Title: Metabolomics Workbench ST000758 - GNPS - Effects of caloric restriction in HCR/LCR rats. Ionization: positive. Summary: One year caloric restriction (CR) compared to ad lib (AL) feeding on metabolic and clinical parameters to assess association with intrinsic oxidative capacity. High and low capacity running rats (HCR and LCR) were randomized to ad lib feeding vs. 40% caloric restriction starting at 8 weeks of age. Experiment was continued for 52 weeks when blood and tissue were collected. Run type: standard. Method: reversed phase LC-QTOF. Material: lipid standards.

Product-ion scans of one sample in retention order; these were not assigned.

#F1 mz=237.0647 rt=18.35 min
# below 8%
116.9687, 116.9869, 177.0439, 219.0169, 219.0894
# 8-33%
159.0323, 177.0068, 195.0319, 219.0530
# above 33% of base peak
98.9758, 158.9960

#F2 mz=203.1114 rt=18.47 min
# below 8%
143.0031, 161.9725, 186.1191
# 8-33%
119.0174, 143.0196, 161.0276, 161.0626, 203.1108
# above 33% of base peak
82.9992, 101.0087, 143.0553

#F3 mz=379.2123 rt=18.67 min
# below 8%
154.9340, 196.9441, 258.9431, 274.9774, 318.9648, 337.0146
# 8-33%
149.0229, 172.9416, 232.9633, 256.9651, 256.9995, 258.9610, 275.0124, 276.9677, 319.0024
# above 33% of base peak
214.9534

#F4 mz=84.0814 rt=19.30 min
# 8-33%
53.0073, 68.0516
# above 33% of base peak
84.0819
